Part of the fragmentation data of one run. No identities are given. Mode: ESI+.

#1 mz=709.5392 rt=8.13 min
mz | 709.539 | 707.574 | 707.160 | 664.457 | 607.387 | 552.334 | 551.329 | 495.265 | 454.302 | 453.294
INTENSITY | 100 | 2 | 3 | 2 | 2 | 2 | 3 | 2 | 2 | 5

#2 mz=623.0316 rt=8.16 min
mz | 623.032 | 558.015 | 541.007 | 540.004 | 477.984 | 475.989 | 455.981 | 415.967 | 413.972 | 393.963
INTENSITY | 100 | 27 | 16 | 91 | 37 | 23 | 20 | 17 | 13 | 27

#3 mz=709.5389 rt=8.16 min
mz | 709.539 | 707.359 | 706.640 | 663.451 | 607.391 | 495.263 | 454.303 | 453.292 | 341.200 | 90.062
INTENSITY | 100 | 1 | 2 | 1 | 1 | 1 | 2 | 6 | 1 | 2

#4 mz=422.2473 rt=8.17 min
mz | 422.247 | 363.243 | 160.110 | 123.017 | 115.103 | 114.100
INTENSITY | 21 | 6 | 10 | 5 | 13 | 100

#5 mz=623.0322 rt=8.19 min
mz | 623.033 | 558.015 | 540.004 | 477.986 | 475.990 | 455.981 | 415.966 | 413.973 | 393.963 | 331.942
INTENSITY | 89 | 29 | 100 | 33 | 18 | 16 | 13 | 11 | 20 | 9

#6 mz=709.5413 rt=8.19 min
mz | 709.538 | 707.658 | 707.463 | 707.349 | 707.166 | 706.637 | 607.384 | 552.334 | 551.322 | 454.297
INTENSITY | 100 | 3 | 4 | 3 | 6 | 6 | 4 | 4 | 9 | 3

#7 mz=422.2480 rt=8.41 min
mz | 422.246 | 420.268 | 235.074 | 184.118 | 169.967 | 168.974 | 167.972 | 160.113 | 115.104 | 114.100
INTENSITY | 26 | 19 | 6 | 6 | 11 | 9 | 100 | 7 | 7 | 87

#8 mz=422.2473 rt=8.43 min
mz | 422.249 | 420.268 | 303.151 | 237.091 | 179.044 | 169.966 | 168.971 | 167.971 | 114.100
INTENSITY | 13 | 16 | 6 | 5 | 5 | 6 | 6 | 100 | 90

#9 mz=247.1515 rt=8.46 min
mz | 206.128 | 165.092 | 148.062 | 125.060 | 124.061 | 107.033 | 83.028
INTENSITY | 2 | 10 | 20 | 3 | 100 | 3 | 3

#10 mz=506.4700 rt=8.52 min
mz | 506.470 | 503.353 | 503.313 | 437.186 | 434.369
INTENSITY | 100 | 4 | 6 | 5 | 17

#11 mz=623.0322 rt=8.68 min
mz | 623.030 | 558.014 | 541.004 | 540.004 | 477.984 | 475.988 | 455.983 | 413.969 | 393.962 | 331.943
INTENSITY | 99 | 24 | 11 | 100 | 40 | 18 | 20 | 14 | 18 | 12

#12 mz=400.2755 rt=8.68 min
mz | 400.275 | 90.946 | 87.013
INTENSITY | 100 | 3 | 3

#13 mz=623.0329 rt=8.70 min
mz | 623.032 | 558.013 | 540.003 | 477.985 | 475.989 | 455.985 | 415.965 | 413.973 | 393.962 | 331.944
INTENSITY | 100 | 27 | 90 | 41 | 18 | 17 | 13 | 11 | 23 | 12

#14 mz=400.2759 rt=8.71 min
mz | 400.275 | 400.225 | 399.301 | 399.266
INTENSITY | 100 | 3 | 12 | 7

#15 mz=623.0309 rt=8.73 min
mz | 623.032 | 558.018 | 540.004 | 477.986 | 475.989 | 455.985 | 415.964 | 413.969 | 393.964 | 351.951
INTENSITY | 86 | 20 | 100 | 29 | 18 | 17 | 11 | 13 | 17 | 11

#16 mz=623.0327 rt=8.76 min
mz | 623.033 | 558.016 | 540.005 | 477.985 | 475.988 | 455.982 | 415.968 | 413.972 | 393.964 | 351.949
INTENSITY | 100 | 29 | 88 | 37 | 21 | 16 | 15 | 10 | 14 | 11

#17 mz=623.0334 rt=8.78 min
mz | 623.032 | 558.014 | 540.004 | 477.986 | 475.992 | 455.980 | 415.968 | 413.970 | 393.961 | 331.945
INTENSITY | 100 | 30 | 93 | 37 | 24 | 20 | 15 | 17 | 20 | 14

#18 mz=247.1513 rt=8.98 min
mz | 189.093 | 165.093 | 149.068 | 148.063 | 125.064 | 124.061 | 107.031 | 83.028 | 66.000
INTENSITY | 4 | 8 | 5 | 37 | 5 | 100 | 12 | 3 | 4

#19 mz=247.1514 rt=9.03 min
mz | 165.092 | 148.062 | 125.065 | 124.061 | 107.031 | 83.028
INTENSITY | 8 | 27 | 11 | 100 | 9 | 5

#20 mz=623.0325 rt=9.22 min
mz | 623.031 | 558.014 | 540.003 | 477.985 | 475.988 | 455.983 | 415.965 | 413.971 | 393.963 | 331.944
INTENSITY | 100 | 23 | 94 | 41 | 18 | 19 | 14 | 14 | 19 | 12

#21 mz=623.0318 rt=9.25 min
mz | 623.031 | 558.016 | 540.004 | 477.985 | 475.987 | 455.982 | 415.967 | 413.970 | 393.962 | 331.943
INTENSITY | 100 | 26 | 93 | 35 | 20 | 17 | 12 | 15 | 20 | 13

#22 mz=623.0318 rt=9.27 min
mz | 623.031 | 558.016 | 540.004 | 477.985 | 475.988 | 455.981 | 415.967 | 413.971 | 393.963 | 331.944
INTENSITY | 100 | 30 | 91 | 34 | 20 | 17 | 14 | 12 | 20 | 12

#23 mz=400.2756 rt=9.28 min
mz | 400.275 | 400.222 | 399.301 | 399.268
INTENSITY | 100 | 5 | 10 | 12

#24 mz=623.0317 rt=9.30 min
mz | 623.032 | 558.015 | 541.007 | 540.004 | 477.986 | 475.990 | 455.983 | 413.971 | 393.963 | 331.943
INTENSITY | 100 | 30 | 13 | 89 | 35 | 20 | 17 | 13 | 20 | 11

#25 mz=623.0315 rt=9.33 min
mz | 623.032 | 558.015 | 540.004 | 477.985 | 475.989 | 455.982 | 415.966 | 413.970 | 393.964 | 331.944
INTENSITY | 100 | 30 | 97 | 34 | 23 | 20 | 12 | 14 | 20 | 12

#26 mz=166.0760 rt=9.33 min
mz | 149.047 | 125.059 | 125.045 | 124.060 | 123.065 | 107.032 | 83.029
INTENSITY | 4 | 6 | 4 | 100 | 13 | 11 | 21

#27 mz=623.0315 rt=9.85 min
mz | 623.032 | 558.015 | 540.004 | 477.986 | 475.990 | 455.982 | 415.966 | 413.971 | 393.964 | 331.943
INTENSITY | 100 | 30 | 90 | 37 | 20 | 18 | 12 | 14 | 21 | 11

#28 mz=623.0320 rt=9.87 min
mz | 623.032 | 558.015 | 540.004 | 477.986 | 475.989 | 455.983 | 415.967 | 413.971 | 393.964 | 331.944
INTENSITY | 100 | 29 | 89 | 34 | 21 | 18 | 12 | 15 | 21 | 11

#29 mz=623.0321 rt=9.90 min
mz | 623.032 | 558.015 | 540.004 | 477.986 | 475.989 | 455.983 | 415.965 | 413.972 | 393.964 | 331.944
INTENSITY | 100 | 30 | 93 | 36 | 22 | 19 | 13 | 14 | 22 | 12

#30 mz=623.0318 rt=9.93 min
mz | 623.032 | 558.015 | 541.007 | 540.004 | 477.985 | 475.990 | 455.983 | 415.967 | 413.971 | 393.964
INTENSITY | 100 | 31 | 11 | 93 | 38 | 21 | 18 | 13 | 14 | 23

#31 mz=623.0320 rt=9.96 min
mz | 623.032 | 558.015 | 541.007 | 540.004 | 477.985 | 475.990 | 455.982 | 415.967 | 413.970 | 393.963
INTENSITY | 100 | 29 | 11 | 91 | 36 | 20 | 19 | 13 | 14 | 22

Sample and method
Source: Moorena bouillonii
Instrument: impact HD
Run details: shrimp association: nonshrimp; material: cyanobacterial biomass; latitude and longitude as deposited: 13.65 N, 144.85 E; extract: dichloromethane-methanol (2:1); setting: Guam
Title: Moorena bouillonii extracts
Repository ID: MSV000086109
